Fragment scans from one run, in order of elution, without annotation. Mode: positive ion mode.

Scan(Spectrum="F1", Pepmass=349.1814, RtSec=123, mzs=np.array([86.095,87.045,116.069,125.062,130.086,132.103,143.115,149.070,151.102,153.056,157.094,166.980,171.111,173.133,182.080,185.082,186.068,188.098,201.118,209.170,211.084,228.164,231.116,232.095,263.144,265.117,272.139,305.143,312.198,315.129,331.129,333.162,347.119,347.182,347.232,349.184]), intensities=np.array([1409,314,743,322,360,421,337,360,329,345,482,345,375,528,498,2183,383,444,475,322,360,421,406,345,329,306,352,345,352,352,842,314,337,322,314,10000]))

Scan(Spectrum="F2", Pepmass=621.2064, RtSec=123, mzs=np.array([149.062,156.077,158.098,159.100,167.076,168.080,186.120,188.068,189.075,192.040,214.089,217.069,221.127,223.061,226.108,231.111,232.117,233.116,247.163,310.100,311.151,318.123,337.103,365.134,378.116,391.101,392.125,404.073,423.188,452.846,467.089,494.066,546.308,617.818,618.307,619.341]), intensities=np.array([337,540,1898,655,327,858,540,520,453,337,1735,366,356,906,327,10000,2032,453,549,385,356,327,944,549,337,501,424,347,414,366,414,327,366,472,366,405]))

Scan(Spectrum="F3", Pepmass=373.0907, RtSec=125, mzs=np.array([86.094,112.088,129.100,153.017,160.075,161.075,172.080,180.100,206.078,212.127,215.139,221.082,223.061,224.039,224.066,224.132,235.112,267.063,287.053,288.058,289.039,295.060,297.143,308.820,311.052,312.060,313.068,314.070,328.139,331.082,338.179,353.128,354.135,355.191,371.196,373.094]), intensities=np.array([999,401,487,1503,7090,487,461,427,427,905,495,487,6260,487,504,760,410,1144,1836,948,384,1068,444,478,410,1887,2776,564,572,692,384,538,461,478,10000,393]))

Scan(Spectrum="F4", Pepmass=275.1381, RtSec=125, mzs=np.array([84.079,85.039,86.092,93.081,105.039,105.071,115.086,120.077,121.084,123.044,130.081,132.097,139.005,140.069,146.059,147.115,153.106,156.111,164.045,170.049,194.158,197.081,202.017,210.144,215.078,222.128,228.158,239.154,251.121,254.217,256.229,257.143,258.163,264.034,266.169,275.140]), intensities=np.array([1473,468,537,607,607,884,572,988,520,572,485,867,485,485,537,901,728,849,520,485,607,607,555,953,485,485,589,520,641,780,572,1127,1161,485,607,10000]))

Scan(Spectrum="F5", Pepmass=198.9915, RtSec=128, mzs=np.array([76.955,78.993,85.027,86.034,90.024,90.993,105.008,118.988,120.947,121.004,121.045,127.040,129.008,142.040,145.000,152.105,152.980,168.990,180.981,181.049,198.990]), intensities=np.array([259,435,10000,447,201,953,629,292,220,2725,266,616,714,214,266,616,272,208,409,253,1562]))

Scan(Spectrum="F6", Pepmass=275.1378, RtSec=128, mzs=np.array([79.055,123.090,129.062,131.062,132.060,134.080,141.068,145.072,147.002,152.067,152.080,154.094,158.064,161.127,167.073,169.121,170.040,173.071,176.072,195.114,200.123,207.092,210.083,210.114,210.149,228.126,229.132,230.175,255.112,256.065,256.114,258.138,259.104,273.219,273.251,275.139]), intensities=np.array([360,360,373,463,425,360,540,373,579,360,373,643,399,373,360,348,412,1068,837,412,360,438,425,360,502,528,540,540,463,399,579,579,939,412,399,10000]))

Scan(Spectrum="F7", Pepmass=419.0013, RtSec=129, mzs=np.array([81.032,85.026,121.003,127.037,145.002,163.015,165.015,181.047,182.992,184.973,198.992,200.989,201.127,201.991,202.986,218.021,219.016,220.015,221.019,228.989,236.977,237.031,237.989,238.983,240.982,254.994,263.019,308.996,311.007,318.997,326.982,327.984,401.240,417.085,417.230,419.002]), intensities=np.array([466,1686,598,1162,817,2474,978,1421,645,500,1646,2888,454,621,742,708,2646,489,1858,518,1116,714,472,1289,984,466,1105,909,512,714,1796,840,638,1277,604,10000]))

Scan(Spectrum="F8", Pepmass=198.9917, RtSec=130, mzs=np.array([74.999,76.978,78.993,81.031,85.027,86.030,90.993,105.007,117.010,118.987,121.004,127.039,129.009,145.004,152.984,198.992]), intensities=np.array([310,817,494,398,10000,504,1337,551,527,352,1908,235,858,336,290,2035]))

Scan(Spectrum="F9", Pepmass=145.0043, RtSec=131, mzs=np.array([76.977,81.019,81.033,82.039,88.972,89.014,110.036,118.063,128.048,130.084,134.017,135.031,145.004]), intensities=np.array([61,55,102,55,51,51,1650,91,1206,51,85,55,10000]))

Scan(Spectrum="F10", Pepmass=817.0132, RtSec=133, mzs=np.array([163.016,198.990,221.017,223.016,238.983,240.981,309.003,415.999,416.493,416.996,417.489,417.991,418.493,418.936,419.002,420.009,421.001,422.003,422.999,616.002]), intensities=np.array([214,332,740,323,870,290,239,579,258,975,315,1100,324,250,10000,1039,8164,928,1760,252]))

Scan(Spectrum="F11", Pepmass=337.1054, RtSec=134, mzs=np.array([85.036,86.097,112.043,116.067,120.079,121.083,134.095,135.053,149.039,151.066,156.082,171.924,187.144,189.103,191.114,202.120,212.127,219.113,220.133,221.136,231.841,235.102,235.147,238.144,265.147,278.175,292.188,294.181,317.077,317.190,320.145,327.670,335.117,335.159,335.195,337.104]), intensities=np.array([109,362,146,211,450,156,450,211,88,79,98,98,79,95,334,95,125,216,158,121,93,149,86,107,86,91,95,125,88,105,116,114,105,729,202,10000]))

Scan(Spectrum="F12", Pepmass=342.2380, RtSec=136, mzs=np.array([86.095,105.031,110.071,116.069,117.075,123.052,130.065,148.075,149.055,157.133,163.075,177.066,178.100,178.123,180.096,193.086,199.180,200.184,215.132,224.114,227.175,228.180,229.153,245.097,278.069,279.178,303.128,323.188,324.199,325.136,327.207,334.184,340.145,340.211,340.261,342.243]), intensities=np.array([6719,1958,451,10000,566,480,490,509,413,461,8599,518,461,557,442,518,5181,518,528,595,8262,1248,1603,413,432,864,470,422,499,432,422,442,892,998,413,758]))

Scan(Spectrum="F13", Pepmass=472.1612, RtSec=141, mzs=np.array([86.093,104.053,123.045,129.107,154.058,162.131,163.038,169.063,177.018,181.050,188.110,200.133,201.132,207.089,218.122,229.118,231.091,241.195,264.080,270.132,283.091,328.149,331.154,355.234,357.137,360.141,426.164,426.198,430.152,456.127,456.266,463.250,469.231,470.182,470.249,472.160]), intensities=np.array([972,521,443,399,399,451,382,842,547,451,538,504,590,451,417,859,451,399,391,642,434,417,547,486,425,712,408,425,443,538,608,417,668,512,443,10000]))

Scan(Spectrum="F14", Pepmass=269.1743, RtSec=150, mzs=np.array([83.085,84.081,86.096,110.072,110.104,112.074,116.070,119.080,129.089,133.100,135.072,137.009,151.073,151.110,158.056,163.149,172.070,175.108,179.110,190.086,193.119,194.066,197.116,216.268,219.085,219.118,233.150,239.051,241.798,242.102,246.163,251.171,252.116,254.048,267.155,269.173]), intensities=np.array([911,786,607,893,607,714,661,589,643,1196,982,589,804,607,964,875,732,822,679,625,607,589,750,696,696,786,1589,732,679,768,625,1196,947,714,661,10000]))

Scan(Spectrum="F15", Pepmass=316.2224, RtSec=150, mzs=np.array([86.095,87.097,105.031,132.102,149.058,150.061,157.132,158.134,185.091,185.129,186.127,245.181,309.146,314.192,316.226]), intensities=np.array([2108,319,679,569,10000,1221,4138,426,253,2761,223,499,239,412,439]))

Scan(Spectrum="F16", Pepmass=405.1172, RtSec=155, mzs=np.array([86.095,120.079,143.117,149.021,153.055,163.036,165.056,167.034,167.071,169.053,177.059,179.032,191.068,193.048,194.054,207.067,215.139,219.068,219.129,222.051,223.057,233.151,237.075,238.077,245.112,256.057,261.072,279.082,289.071,301.069,317.066,318.073,319.083,387.097,403.158,405.115]), intensities=np.array([1095,618,618,795,789,441,1406,2983,447,730,477,1124,641,859,506,583,583,948,453,748,648,1719,10000,1425,453,553,718,688,671,606,2466,553,553,589,1030,2766]))

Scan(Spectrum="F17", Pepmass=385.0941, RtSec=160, mzs=np.array([109.021,119.083,120.077,121.064,133.065,134.070,138.069,150.055,156.068,165.054,166.055,166.098,173.047,176.067,180.100,183.078,200.071,234.074,236.100,251.096,259.119,266.182,267.121,279.077,285.112,286.116,287.122,303.125,304.125,325.173,350.126,366.134,368.120,368.185,383.166,383.213]), intensities=np.array([601,576,1471,919,3542,698,527,576,821,5308,1115,613,662,515,1017,515,772,539,588,870,625,564,601,527,10000,1054,698,7476,1005,968,588,760,588,637,1201,858]))

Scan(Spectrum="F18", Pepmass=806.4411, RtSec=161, mzs=np.array([86.094,120.081,166.086,181.048,182.094,186.085,203.106,213.116,215.120,217.119,219.136,228.135,229.138,233.162,237.115,257.127,259.181,273.154,289.094,294.135,300.165,326.188,401.212,404.187,415.204,418.242,472.256,517.184,517.272,528.170,566.280,803.428,803.476,804.295,804.406,806.440]), intensities=np.array([793,1093,704,898,718,1302,629,659,659,748,644,704,734,898,704,928,1123,629,659,883,988,688,734,674,913,913,764,644,808,734,674,898,688,764,1288,10000]))

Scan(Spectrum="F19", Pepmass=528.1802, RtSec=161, mzs=np.array([86.096,120.084,149.019,152.050,157.096,173.104,181.053,190.088,196.094,203.057,215.137,217.111,219.132,222.099,229.152,231.098,245.098,245.117,300.157,311.150,326.051,326.148,328.053,383.136,389.077,403.093,413.191,413.234,415.171,426.211,511.162,513.233,525.213,525.286,526.290,528.178]), intensities=np.array([457,324,256,242,411,260,233,256,251,375,329,343,425,274,425,265,260,260,297,302,242,302,274,402,704,544,297,366,251,274,548,251,475,10000,3579,4958]))

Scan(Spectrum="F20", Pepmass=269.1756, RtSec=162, mzs=np.array([108.079,109.092,117.078,123.079,123.117,124.078,124.119,125.093,130.047,135.081,140.143,141.092,150.098,151.048,175.105,179.103,180.108,187.145,191.144,194.108,197.093,203.146,205.119,208.097,212.118,215.145,223.170,224.123,228.028,233.156,236.155,249.120,251.164,252.067,258.109,262.139]), intensities=np.array([3069,3420,2981,3420,3332,7281,5087,3507,3332,10000,3948,3858,3069,3597,3507,3332,3771,5611,6313,4122,3420,9820,3156,3858,3948,6754,5000,5261,4208,9118,3156,2981,8417,3507,3069,4385]))

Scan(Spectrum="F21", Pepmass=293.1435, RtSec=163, mzs=np.array([84.079,86.097,91.051,102.091,115.051,122.070,131.049,139.051,145.016,147.081,149.059,159.040,161.066,163.031,164.093,165.039,174.070,189.044,193.091,196.088,207.055,227.104,229.036,233.070,240.113,249.063,249.117,251.081,271.129,274.147,275.123,276.164,277.089,278.101,279.090,293.144]), intensities=np.array([1423,202,291,2563,194,198,741,264,229,318,1024,206,423,706,206,233,345,217,260,318,594,435,473,372,225,210,500,629,1342,221,229,306,279,233,322,10000]))

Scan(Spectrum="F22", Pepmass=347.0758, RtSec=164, mzs=np.array([111.006,120.081,165.053,166.059,167.071,177.058,181.052,191.033,192.041,193.048,207.064,208.069,212.048,213.058,221.040,222.048,233.082,235.060,236.064,237.069,259.059,260.065,263.054,264.060,270.050,273.076,283.131,301.072,302.075,305.067,314.041,319.081,329.066,330.068,345.192,347.077]), intensities=np.array([596,312,983,359,490,320,320,411,517,1244,889,284,758,359,1063,387,375,782,340,423,1201,280,1899,383,375,482,474,1687,439,841,284,288,5049,1133,292,10000]))

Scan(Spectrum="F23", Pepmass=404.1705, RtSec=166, mzs=np.array([121.063,149.059,150.062,151.038,163.040,165.053,177.054,178.057,191.069,193.048,205.049,206.055,238.106,239.111,250.107,251.109,313.108,341.100,386.159,387.164,388.163,404.172]), intensities=np.array([174,6631,368,154,150,276,2744,416,161,389,1537,173,1033,135,2155,307,724,728,4590,1006,170,10000]))

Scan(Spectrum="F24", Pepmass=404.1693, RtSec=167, mzs=np.array([86.096,121.063,149.059,150.062,165.054,177.054,178.058,193.051,205.049,206.054,238.107,250.108,251.110,313.105,314.109,341.103,386.159,387.164,404.172]), intensities=np.array([264,389,10000,928,687,4536,709,341,2590,311,1250,2659,312,746,325,807,4038,767,9785]))

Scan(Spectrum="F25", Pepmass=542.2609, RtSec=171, mzs=np.array([86.095,126.053,157.076,182.077,183.147,184.073,185.070,187.143,196.096,197.111,199.115,201.128,207.096,211.144,212.148,213.066,213.099,265.096,279.141,282.125,316.205,326.150,332.130,333.126,384.049,395.209,396.210,398.069,429.177,444.077,524.219,524.261,528.093,539.252,540.278,542.262]), intensities=np.array([1113,329,938,334,999,313,1031,395,626,472,334,356,334,1997,400,1146,384,1514,466,4395,318,395,356,329,356,2830,658,439,389,878,417,510,367,329,417,10000]))

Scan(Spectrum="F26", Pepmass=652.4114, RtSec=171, mzs=np.array([87.043,89.058,131.070,133.085,134.089,136.077,164.071,175.095,177.112,182.081,183.084,221.137,265.165,307.167,309.190,325.176,326.180,337.105,338.109,353.218,635.385,636.386,637.389,652.412]), intensities=np.array([202,1759,114,1843,129,65,308,117,803,871,98,229,91,193,142,266,58,504,106,98,2874,1033,177,10000]))

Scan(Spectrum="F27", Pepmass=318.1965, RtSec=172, mzs=np.array([80.052,87.043,89.058,90.061,102.041,102.067,105.033,107.069,111.073,120.079,124.080,131.068,133.084,134.090,142.091,146.055,146.093,149.056,155.100,164.100,168.105,177.112,180.097,195.121,196.097,199.126,221.137,239.152,265.168,273.123,316.221]), intensities=np.array([1863,335,10000,540,254,2201,360,607,670,328,3242,395,9336,617,324,261,1058,381,1785,268,462,5049,300,272,818,660,681,250,289,212,275]))

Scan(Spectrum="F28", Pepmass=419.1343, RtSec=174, mzs=np.array([130.086,133.065,145.062,161.059,165.056,167.035,167.068,173.061,177.106,179.033,181.050,203.070,205.085,206.090,207.066,217.086,218.087,235.097,236.070,237.079,247.094,251.091,252.093,261.075,265.108,292.227,293.107,293.229,294.159,303.091,315.087,330.102,331.080,401.110,401.171,419.134]), intensities=np.array([1305,1930,1317,862,1113,2406,2939,1407,840,1010,2725,1896,2668,965,953,3235,1044,2089,1124,1180,1135,10000,1703,851,1611,2258,817,817,1010,897,1305,1078,1521,1044,1283,5459]))

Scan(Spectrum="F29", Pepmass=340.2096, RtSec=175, mzs=np.array([80.053,87.043,89.058,90.061,102.067,103.068,107.069,111.072,124.080,126.088,131.071,133.085,134.088,136.076,146.094,155.099,156.101,163.075,164.070,164.105,168.110,175.099,177.059,177.111,178.118,182.082,196.096,199.124,221.138,243.150,265.163,309.184,320.187,338.105,338.190,340.207]), intensities=np.array([2229,747,10000,629,1909,313,329,599,2229,267,441,9331,1017,527,836,2856,300,652,642,596,362,339,244,3774,681,1218,283,898,816,392,267,316,424,770,616,777]))

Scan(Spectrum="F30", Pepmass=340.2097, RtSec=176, mzs=np.array([80.053,87.042,89.058,90.063,102.067,107.069,111.072,124.080,133.084,134.088,142.091,146.093,155.099,156.101,163.075,164.100,168.107,175.095,177.112,182.080,190.122,199.125,221.138,265.167,338.106,338.197]), intensities=np.array([1476,621,10000,570,2113,333,793,2407,7827,579,213,1082,2418,242,308,304,299,206,3796,339,403,780,1301,339,1020,262]))

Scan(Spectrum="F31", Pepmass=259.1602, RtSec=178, mzs=np.array([83.084,110.069,116.070,126.090,127.093,150.091,162.102,165.102,168.101,180.107,184.110,208.107,213.137,220.139,225.135,226.137,227.141,228.145,229.148,250.158,259.161]), intensities=np.array([2661,2189,290,5947,635,358,1820,209,1649,439,220,217,452,217,10000,1372,322,549,714,424,4846]))

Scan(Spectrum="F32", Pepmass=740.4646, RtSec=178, mzs=np.array([87.043,88.046,89.058,90.061,120.081,131.067,133.085,134.089,138.063,149.057,175.096,177.111,182.053,221.137,243.107,265.165,283.173,305.185,309.196,327.202,396.205,397.235,441.283,723.439,724.443,725.437,740.465]), intensities=np.array([255,61,2712,102,97,149,2800,180,71,63,188,864,67,253,66,89,69,73,115,110,58,102,67,1775,688,148,10000]))

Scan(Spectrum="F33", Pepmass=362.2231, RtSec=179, mzs=np.array([80.053,87.042,89.058,90.062,102.066,107.070,111.073,124.081,126.091,130.065,131.067,133.085,134.089,146.094,151.097,155.099,159.089,163.074,164.103,168.103,177.112,178.116,186.073,199.122,221.139,231.076,243.154,257.190,283.168,285.189,312.053,330.060,331.063,345.105,360.106,360.193]), intensities=np.array([1826,670,10000,760,2167,410,455,2018,275,206,290,9316,632,1736,206,2332,237,536,485,419,3474,344,329,581,952,407,332,206,446,251,332,763,305,245,1431,838]))

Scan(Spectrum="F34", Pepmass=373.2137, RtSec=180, mzs=np.array([80.054,86.095,87.100,89.058,90.063,126.086,131.067,133.064,133.084,135.091,137.101,144.077,149.058,155.103,160.131,165.053,166.091,169.081,170.058,171.060,177.112,180.104,188.105,195.066,215.101,221.138,254.147,255.167,301.149,309.180,310.206,353.143,355.113,371.158,371.199,371.245]), intensities=np.array([772,711,698,10000,1164,649,674,711,3713,821,576,4082,1140,919,2169,698,3210,735,6338,821,1887,1348,2035,613,760,1348,809,686,637,625,576,711,723,613,1238,1152]))

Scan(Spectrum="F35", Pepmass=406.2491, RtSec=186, mzs=np.array([80.053,87.042,89.058,90.061,102.067,107.069,111.072,124.080,133.085,134.088,146.091,155.098,164.105,168.104,175.096,177.111,178.117,180.102,186.115,199.124,221.139,222.140,281.145,293.183,404.190]), intensities=np.array([1166,774,10000,426,1854,220,659,1898,8169,385,1174,2729,955,782,445,5044,421,222,201,1044,1566,267,214,207,254]))

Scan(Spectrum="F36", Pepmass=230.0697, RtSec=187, mzs=np.array([77.037,105.032,106.035,119.000,145.017,149.059,150.062,151.065,160.990,163.027,179.001,180.004,181.040,197.011,198.013,207.055,211.093,212.099,215.024,216.025,225.064,230.070]), intensities=np.array([178,7173,1478,233,249,2703,3447,322,700,845,1780,156,414,2426,313,882,209,638,3259,424,713,10000]))

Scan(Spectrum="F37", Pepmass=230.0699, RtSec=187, mzs=np.array([77.037,95.052,105.033,106.037,119.001,137.010,145.013,149.058,150.062,160.990,163.026,179.000,180.006,181.039,184.004,197.012,198.013,207.055,208.057,212.097,215.023,216.027,225.063,230.069]), intensities=np.array([284,491,7646,1396,356,194,289,3420,2915,770,550,1511,162,669,170,2844,420,632,170,733,2913,454,582,10000]))

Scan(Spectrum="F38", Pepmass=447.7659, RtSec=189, mzs=np.array([87.043,89.058,90.061,126.089,133.085,144.075,166.088,175.091,177.112,180.103,188.105,199.126,210.115,221.135,232.129,233.076,234.082,235.082,239.154,243.154,254.144,265.160,276.155,298.169,428.260,429.267,436.778,437.291,439.251,439.757,440.269,445.278,446.228,446.257]), intensities=np.array([1781,7686,727,774,10000,3247,4803,1120,5672,1073,5465,1716,2863,3331,2304,1520,1408,1296,886,1669,2378,952,1371,681,1222,700,737,1203,6819,2155,868,821,952,830]))

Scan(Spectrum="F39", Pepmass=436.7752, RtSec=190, mzs=np.array([80.053,87.043,89.058,102.066,103.037,116.070,126.092,133.085,144.077,146.093,155.097,166.089,168.105,175.080,177.111,180.084,180.101,188.101,199.128,221.139,222.142,229.157,233.083,243.151,296.047,320.147,343.160,351.193,408.317,416.708,418.230,428.259,428.747,434.213,434.276,435.207]), intensities=np.array([1398,836,10000,2493,1096,685,1630,9575,1151,863,1849,2588,699,850,4314,959,753,1411,959,2876,767,781,876,1616,699,671,671,767,657,657,808,1466,712,740,1658,1370]))

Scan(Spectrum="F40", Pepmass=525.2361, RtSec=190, mzs=np.array([120.081,126.090,138.090,180.101,181.047,181.104,205.089,220.122,231.107,305.184,306.189,523.257,523.299,525.235]), intensities=np.array([251,450,240,10000,325,1119,209,231,349,4817,919,225,381,331]))

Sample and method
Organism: Homo sapiens
MS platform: maXis
Material: feces
Title: Danone fermentation study
